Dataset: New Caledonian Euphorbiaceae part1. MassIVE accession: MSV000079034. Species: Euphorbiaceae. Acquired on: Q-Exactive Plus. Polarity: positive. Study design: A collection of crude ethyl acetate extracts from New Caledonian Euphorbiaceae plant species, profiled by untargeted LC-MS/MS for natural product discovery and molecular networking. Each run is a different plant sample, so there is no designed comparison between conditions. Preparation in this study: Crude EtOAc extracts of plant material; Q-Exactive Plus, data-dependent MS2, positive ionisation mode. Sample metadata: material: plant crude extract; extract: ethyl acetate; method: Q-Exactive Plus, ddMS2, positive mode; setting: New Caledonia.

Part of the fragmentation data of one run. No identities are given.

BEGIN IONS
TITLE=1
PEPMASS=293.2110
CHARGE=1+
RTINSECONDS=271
55.055 290
67.055 334
69.071 352
71.086 686
79.055 274
81.070 313
83.086 364
91.055 269
93.070 449
95.050 533
95.086 417
99.081 338
105.070 218
107.049 543
107.086 284
111.081 182
119.086 185
121.101 191
131.085 170
133.101 248
135.117 173
145.101 228
149.096 210
151.112 999
159.117 175
161.096 357
163.112 576
177.127 498
END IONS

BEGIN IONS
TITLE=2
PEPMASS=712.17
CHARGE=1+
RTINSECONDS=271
174.990 25
175.053 21
185.010 29
189.005 48
313.330 22
349.142 27
352.055 149
353.058 36
367.079 275
368.082 91
426.290 30
437.036 38
626.046 130
653.129 42
654.044 684
655.038 187
668.963 44
669.068 999
670.062 205
682.039 203
683.102 385
697.111 147
698.131 357
END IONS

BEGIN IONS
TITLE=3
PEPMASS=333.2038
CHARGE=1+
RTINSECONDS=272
56.008 60
63.036 42
75.994 48
107.973 41
109.103 45
193.049 84
197.045 244
199.766 56
255.066 56
259.096 113
263.324 54
278.048 58
301.177 188
302.039 64
303.039 58
303.074 49
308.302 51
333.204 999
END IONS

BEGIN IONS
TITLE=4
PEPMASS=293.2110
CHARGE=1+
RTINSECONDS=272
55.055 264
67.055 342
69.070 352
71.086 653
79.055 301
81.070 395
83.086 304
91.055 279
93.070 476
95.050 412
95.086 415
99.081 327
105.070 184
107.049 396
107.086 251
109.101 154
111.080 148
119.086 180
121.101 201
131.085 174
133.101 220
145.101 159
149.096 183
151.112 999
152.115 182
161.096 278
163.112 422
177.127 378
END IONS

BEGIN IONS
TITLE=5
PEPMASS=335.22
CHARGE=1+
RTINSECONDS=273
60.045 34
95.086 44
107.086 34
109.102 43
119.085 29
134.128 27
261.887 34
302.108 37
317.209 37
335.219 999
END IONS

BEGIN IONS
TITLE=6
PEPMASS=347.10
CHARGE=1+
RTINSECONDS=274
167.034 21
230.089 23
316.053 71
317.056 20
330.071 103
331.076 999
332.079 354
333.082 27
347.102 198
END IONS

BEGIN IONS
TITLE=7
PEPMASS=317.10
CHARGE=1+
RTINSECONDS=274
60.045 63
64.044 29
147.044 54
182.021 45
197.044 999
198.048 54
200.031 51
300.061 32
301.066 378
302.040 43
302.069 85
317.095 68
END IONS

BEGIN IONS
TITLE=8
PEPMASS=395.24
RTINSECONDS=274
57.070 32
64.053 55
64.056 54
98.097 999
99.100 36
182.154 162
195.099 62
311.117 546
312.120 59
335.219 92
395.239 158
END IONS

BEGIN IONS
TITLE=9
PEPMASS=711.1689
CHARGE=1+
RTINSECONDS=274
63.891 999
171.959 56
297.793 64
345.099 98
349.144 85
367.076 64
430.180 57
452.140 55
461.465 65
654.047 98
669.065 113
END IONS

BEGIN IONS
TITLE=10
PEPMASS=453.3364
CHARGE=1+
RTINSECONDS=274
69.070 196
81.070 466
93.070 347
95.086 801
105.070 518
107.086 735
109.101 533
119.086 838
121.101 726
123.117 259
133.101 659
135.117 384
145.101 738
147.117 496
149.133 293
159.117 774
161.133 453
163.149 146
173.132 443
175.148 445
177.164 189
187.148 616
189.164 837
201.164 999
203.180 232
213.164 322
215.179 415
219.174 356
END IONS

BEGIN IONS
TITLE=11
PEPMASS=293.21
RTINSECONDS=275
55.055 128
67.055 136
69.070 79
71.086 176
79.055 109
81.070 168
83.086 92
91.055 78
93.070 119
95.049 442
95.086 160
99.081 82
105.070 74
107.086 147
109.101 72
119.085 106
121.101 82
133.101 95
137.096 80
145.101 83
149.096 112
151.111 999
152.115 78
159.116 85
163.112 151
177.127 102
275.200 72
293.210 119
END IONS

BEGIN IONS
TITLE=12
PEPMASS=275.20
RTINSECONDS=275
55.055 226
67.055 242
69.070 229
79.055 192
81.070 348
83.086 201
91.054 427
93.070 318
95.086 267
105.070 726
107.086 230
109.101 155
117.070 116
119.086 799
121.101 140
131.086 246
133.101 999
135.117 95
145.101 244
147.117 671
149.096 152
159.117 318
161.096 109
161.133 160
163.111 175
173.133 117
257.189 156
275.200 915
END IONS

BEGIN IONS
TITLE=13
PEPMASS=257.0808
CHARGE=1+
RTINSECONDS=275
121.101 38
135.044 22
145.101 21
163.039 641
164.042 44
229.086 999
230.089 120
257.080 100
END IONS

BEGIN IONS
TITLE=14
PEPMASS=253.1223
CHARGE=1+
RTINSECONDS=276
69.070 23
155.974 25
207.117 55
210.104 55
211.111 103
220.088 67
225.127 255
226.130 38
235.111 255
236.116 41
238.098 999
239.102 112
253.122 695
END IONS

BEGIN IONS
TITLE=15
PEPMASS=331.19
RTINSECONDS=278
81.070 22
134.036 28
285.854 75
287.054 62
300.999 35
301.034 999
302.037 132
316.057 923
317.061 108
331.187 499
END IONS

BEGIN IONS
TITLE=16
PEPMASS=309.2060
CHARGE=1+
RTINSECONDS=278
55.055 30
57.034 168
67.055 112
69.070 60
76.076 23
79.055 36
81.070 96
85.065 263
91.055 25
93.070 77
95.049 242
95.086 58
105.070 68
107.085 34
109.065 185
113.060 999
114.063 33
119.086 25
131.085 23
133.101 33
135.080 205
135.116 59
145.101 23
149.096 23
217.158 35
273.184 30
291.195 75
309.204 67
END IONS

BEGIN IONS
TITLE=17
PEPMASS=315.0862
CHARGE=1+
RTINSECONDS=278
299.055 32
300.062 999
301.066 109
315.086 636
END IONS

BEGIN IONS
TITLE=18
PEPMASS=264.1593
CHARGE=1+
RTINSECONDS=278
57.071 156
93.034 41
95.049 211
111.044 113
123.044 952
124.047 51
149.023 240
166.050 999
167.053 62
264.159 144
END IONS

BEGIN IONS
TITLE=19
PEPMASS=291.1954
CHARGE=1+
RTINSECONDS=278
55.019 118
55.055 74
57.034 193
67.055 131
79.055 149
81.070 144
91.054 101
93.070 145
95.086 91
105.070 75
107.086 154
109.065 498
109.101 70
117.070 85
119.085 74
121.101 58
131.086 154
133.101 63
135.080 999
143.086 59
145.101 98
149.096 102
157.101 70
159.117 56
161.096 87
217.159 97
273.184 66
291.195 76
END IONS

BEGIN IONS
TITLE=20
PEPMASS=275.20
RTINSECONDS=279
55.055 237
67.055 288
69.070 210
79.055 259
81.070 418
83.086 126
91.055 380
93.070 363
95.086 339
105.070 731
107.086 316
109.101 145
117.070 142
119.086 849
121.101 209
123.080 119
131.086 246
133.101 969
135.117 117
145.101 313
147.117 822
149.096 174
159.117 374
161.132 268
173.132 159
241.159 122
257.190 157
275.200 999
END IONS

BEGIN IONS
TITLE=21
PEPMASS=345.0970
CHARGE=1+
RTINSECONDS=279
107.049 46
163.039 194
167.034 367
209.045 21
229.086 326
230.089 28
257.080 203
285.075 72
315.049 108
329.065 34
330.073 999
331.076 107
345.096 512
END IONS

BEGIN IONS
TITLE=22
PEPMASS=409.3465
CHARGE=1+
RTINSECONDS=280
79.055 110
81.070 457
93.070 261
95.086 999
105.070 390
107.086 762
109.101 483
119.086 328
121.101 443
123.117 181
133.101 255
135.117 314
145.101 230
147.117 501
149.132 558
159.117 218
161.132 299
163.148 316
173.132 166
175.148 291
177.164 306
187.148 321
189.164 286
201.164 189
203.179 234
213.163 128
215.179 126
255.211 122
END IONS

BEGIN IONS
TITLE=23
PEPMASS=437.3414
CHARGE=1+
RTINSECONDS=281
81.070 412
93.070 287
95.086 999
105.070 271
107.086 637
109.101 802
119.086 581
121.101 479
123.117 266
133.101 502
135.117 393
145.101 359
147.117 517
149.132 402
159.117 346
161.132 399
163.148 254
173.132 314
175.148 449
177.164 411
187.148 265
189.164 891
201.164 633
203.179 622
215.179 648
295.242 234
391.335 662
437.342 301
END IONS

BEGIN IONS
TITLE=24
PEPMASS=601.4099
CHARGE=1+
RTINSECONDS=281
71.050 279
81.070 252
85.029 492
95.086 859
107.086 358
109.101 976
119.086 392
121.101 359
133.101 543
135.117 227
147.117 319
149.132 334
159.117 167
161.132 292
163.148 175
173.133 213
175.148 321
177.164 242
187.148 228
189.164 794
191.179 231
201.164 560
203.179 999
215.179 379
229.195 158
247.169 163
283.242 247
391.335 152
END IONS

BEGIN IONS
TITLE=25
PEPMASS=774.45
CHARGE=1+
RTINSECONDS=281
63.961 54
95.086 7
155.032 6
171.023 17
175.019 6
189.035 14
201.165 7
301.089 122
301.121 7
302.094 22
319.100 52
495.345 8
627.388 92
628.390 77
629.393 8
729.453 20
730.458 14
774.448 999
END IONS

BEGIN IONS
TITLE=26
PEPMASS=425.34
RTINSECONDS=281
71.050 135
81.070 468
85.029 154
93.070 224
95.086 782
105.070 165
107.086 496
109.101 574
119.086 426
121.101 646
123.117 498
133.101 388
135.117 742
145.101 132
147.117 378
149.132 252
161.132 260
163.148 303
175.148 452
177.164 875
187.148 172
189.164 684
191.179 223
201.164 269
203.179 999
215.179 341
243.211 133
261.185 129
END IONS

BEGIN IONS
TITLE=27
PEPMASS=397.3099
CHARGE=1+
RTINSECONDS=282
81.070 195
93.070 149
95.086 267
98.097 71
105.070 130
107.086 244
109.101 104
119.086 204
121.101 186
123.117 56
133.101 154
135.117 125
147.117 230
149.132 999
150.136 67
159.117 70
161.132 765
162.136 63
163.148 304
175.148 227
177.164 100
189.164 361
191.180 61
201.164 77
203.179 274
215.179 69
255.211 80
351.304 150
END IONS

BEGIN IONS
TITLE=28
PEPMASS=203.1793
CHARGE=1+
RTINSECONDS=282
55.055 65
63.911 77
67.055 47
69.070 99
81.070 186
83.086 45
84.960 52
91.055 43
93.070 82
95.086 465
105.070 247
107.086 237
109.101 296
119.086 372
120.089 40
121.101 143
123.117 57
133.101 498
134.104 47
135.117 41
145.101 35
147.117 538
148.120 34
159.116 31
160.123 34
161.132 284
175.148 105
203.179 999
END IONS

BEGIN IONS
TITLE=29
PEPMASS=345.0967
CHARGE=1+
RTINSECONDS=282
107.049 44
163.039 273
167.034 526
168.037 27
203.107 29
209.045 27
229.086 411
230.090 50
257.081 279
258.084 32
285.076 102
315.050 131
329.064 41
330.073 999
331.077 111
345.097 537
END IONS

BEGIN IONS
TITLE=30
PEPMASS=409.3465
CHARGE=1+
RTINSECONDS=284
69.070 138
81.070 489
93.070 253
95.086 999
105.070 340
107.086 567
109.101 518
119.086 332
121.101 507
123.117 216
133.101 264
135.117 341
145.101 235
147.117 480
149.132 672
159.117 249
161.132 315
163.148 460
173.132 169
175.148 390
177.164 474
187.148 450
189.164 446
191.180 122
201.164 211
203.179 409
213.164 147
409.346 139
END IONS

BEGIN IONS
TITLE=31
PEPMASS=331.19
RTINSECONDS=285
161.060 78
167.034 26
182.021 45
197.044 999
198.047 76
200.032 56
301.034 396
302.038 49
316.058 340
317.061 43
331.187 211
END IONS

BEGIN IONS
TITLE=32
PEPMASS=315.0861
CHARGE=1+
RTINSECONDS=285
60.045 260
67.055 20
81.071 31
195.028 37
259.097 22
272.068 20
280.263 30
299.055 30
300.063 999
301.066 105
315.086 636
END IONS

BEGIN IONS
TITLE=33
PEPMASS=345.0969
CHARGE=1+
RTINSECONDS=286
107.049 144
119.049 30
163.039 502
164.042 33
167.034 999
168.037 49
181.049 36
209.044 51
229.086 822
230.088 60
257.081 505
258.084 49
285.075 207
286.079 37
315.049 158
330.073 980
331.076 120
345.097 578
END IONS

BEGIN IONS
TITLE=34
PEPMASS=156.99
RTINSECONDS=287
53.940 21
72.938 21
74.938 300
78.997 59
92.948 101
97.008 158
106.992 357
110.072 32
113.964 29
115.964 999
116.961 20
116.972 21
125.002 551
126.955 26
133.975 230
END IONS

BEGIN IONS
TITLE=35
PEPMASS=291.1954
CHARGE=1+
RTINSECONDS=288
55.018 263
55.055 317
67.055 578
69.070 281
71.086 439
79.055 465
81.070 540
91.054 290
93.070 591
95.086 622
105.070 361
107.049 657
107.086 369
109.065 328
109.101 298
119.085 371
121.064 286
121.101 273
133.101 415
135.080 348
145.101 274
149.096 335
163.111 322
175.112 303
177.127 283
245.190 277
273.186 361
291.195 999
END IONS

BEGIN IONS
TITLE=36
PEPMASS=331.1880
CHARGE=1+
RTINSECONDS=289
60.045 28
64.043 262
71.049 24
81.070 28
83.049 29
93.070 21
124.915 21
175.015 79
197.044 154
285.853 113
301.034 961
302.037 124
308.899 25
316.057 999
317.061 147
331.187 799
END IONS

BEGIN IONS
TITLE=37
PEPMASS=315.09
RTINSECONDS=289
60.045 81
81.070 24
95.086 24
167.034 26
195.028 68
213.039 43
227.143 32
255.137 33
259.096 37
299.054 24
300.062 999
301.065 116
315.086 679
END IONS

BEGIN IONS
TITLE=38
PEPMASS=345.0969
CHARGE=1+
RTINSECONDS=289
107.049 132
163.039 488
164.043 37
167.034 999
168.037 47
181.049 35
209.045 60
229.086 843
230.088 61
257.080 563
258.084 54
285.075 192
315.050 136
330.073 749
331.076 92
345.097 411
END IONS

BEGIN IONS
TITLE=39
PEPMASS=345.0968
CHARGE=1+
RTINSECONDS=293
95.086 27
107.049 115
109.101 23
163.039 533
164.042 44
167.034 999
168.037 48
209.044 51
229.086 836
230.089 76
257.080 583
258.084 74
285.075 217
303.085 21
315.051 148
329.064 43
330.073 597
331.076 76
345.097 497
END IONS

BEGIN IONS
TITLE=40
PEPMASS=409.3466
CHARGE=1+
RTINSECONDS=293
81.070 459
93.070 240
95.086 999
105.070 412
107.086 514
109.101 497
119.086 315
121.101 438
123.117 213
133.101 316
135.117 350
145.101 247
147.117 463
149.132 657
159.117 218
161.132 302
163.148 354
173.133 210
175.148 317
177.164 342
187.148 403
189.163 371
201.164 207
203.179 334
213.163 166
215.179 132
255.210 158
409.345 149
END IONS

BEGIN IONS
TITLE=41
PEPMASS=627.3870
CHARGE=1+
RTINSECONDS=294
58.898 8
114.092 7
173.042 12
197.044 7
206.808 8
216.874 7
216.971 7
392.292 8
422.096 8
530.301 9
553.225 7
583.395 214
584.399 55
591.963 7
627.386 999
END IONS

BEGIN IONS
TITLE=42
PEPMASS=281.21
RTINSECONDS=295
55.055 226
57.070 131
67.055 568
69.070 260
71.086 987
79.055 269
81.034 163
81.070 522
83.086 253
91.055 181
93.070 387
95.049 341
95.086 418
97.101 334
99.081 777
105.070 136
107.086 382
109.101 499
119.086 166
121.101 219
125.096 159
137.096 469
147.117 194
149.096 146
151.111 999
165.127 167
263.200 516
281.210 333
END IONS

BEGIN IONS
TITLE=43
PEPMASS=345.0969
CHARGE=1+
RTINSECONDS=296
69.070 21
81.070 28
93.070 24
95.086 33
105.070 23
107.049 133
107.086 50
119.086 32
133.101 29
159.117 24
163.039 586
165.127 22
167.034 999
168.037 71
173.096 22
181.049 33
229.086 857
230.089 83
241.237 20
257.081 560
258.084 59
285.075 219
315.049 146
330.073 551
331.076 56
345.096 325
END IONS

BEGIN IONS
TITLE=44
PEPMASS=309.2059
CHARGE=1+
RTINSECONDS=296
57.070 345
67.055 205
69.070 349
71.086 999
79.055 228
81.070 344
83.086 248
85.065 340
93.070 309
95.049 287
95.086 434
99.081 750
105.070 121
107.049 119
107.086 377
123.081 237
125.096 115
135.080 237
137.096 209
145.101 119
147.116 208
151.075 653
151.111 433
175.112 238
179.107 283
193.123 370
245.190 281
291.195 240
END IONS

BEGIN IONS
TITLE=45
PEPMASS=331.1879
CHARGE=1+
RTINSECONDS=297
55.055 22
60.045 50
67.055 58
74.061 28
81.070 51
95.086 38
105.070 21
107.086 39
119.086 34
121.101 21
214.188 21
246.288 25
285.853 79
287.053 35
301.033 999
302.038 123
308.898 22
316.057 958
317.062 144
331.186 360
END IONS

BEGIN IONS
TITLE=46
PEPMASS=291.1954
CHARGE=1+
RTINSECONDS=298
67.055 89
69.070 73
71.086 999
79.055 84
81.034 65
81.070 97
91.054 97
93.070 106
95.049 202
95.086 157
99.081 722
107.049 178
107.086 114
131.086 97
133.101 69
135.080 87
141.091 75
145.101 81
149.096 80
151.111 248
161.096 68
175.111 171
177.091 161
179.106 87
193.122 290
245.189 189
273.184 94
291.195 231
END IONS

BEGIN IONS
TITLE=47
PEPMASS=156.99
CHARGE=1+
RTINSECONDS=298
72.938 23
74.938 293
78.997 53
92.948 103
97.008 129
106.992 270
110.071 22
115.964 999
125.003 441
133.975 231
END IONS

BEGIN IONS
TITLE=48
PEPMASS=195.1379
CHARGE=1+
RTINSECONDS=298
55.055 226
67.055 635
69.070 201
71.050 133
79.055 358
81.034 290
81.070 999
83.049 308
90.948 137
91.054 214
93.070 833
95.086 559
97.065 238
107.086 368
117.070 214
118.925 191
121.065 161
121.101 134
131.086 180
133.101 271
135.117 613
139.075 176
149.133 320
159.117 294
166.996 150
177.128 247
185.005 139
195.138 363
END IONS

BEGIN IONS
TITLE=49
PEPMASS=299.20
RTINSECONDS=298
55.055 126
67.055 290
69.071 226
81.070 599
82.074 121
83.086 195
93.070 116
95.086 319
96.089 122
97.101 178
98.105 114
109.101 170
121.065 194
121.101 111
123.081 479
147.080 999
159.080 269
171.080 120
173.096 204
187.112 182
197.095 174
199.111 114
201.127 111
211.112 283
213.127 287
239.143 466
257.153 315
281.189 207
END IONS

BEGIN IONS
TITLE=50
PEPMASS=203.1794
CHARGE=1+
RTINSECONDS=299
55.055 32
67.055 73
69.070 109
79.055 34
81.070 400
83.086 25
84.960 81
91.055 75
93.070 160
95.086 710
96.089 47
105.070 243
107.086 439
108.089 27
109.101 484
110.105 30
119.086 212
121.101 272
123.117 132
133.101 364
135.116 53
147.117 580
148.120 38
161.132 196
162.136 24
175.148 105
180.983 30
203.179 999
END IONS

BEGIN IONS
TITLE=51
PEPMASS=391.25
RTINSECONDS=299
57.071 106
71.086 143
115.037 37
149.023 999
150.027 52
167.034 27
391.245 106
END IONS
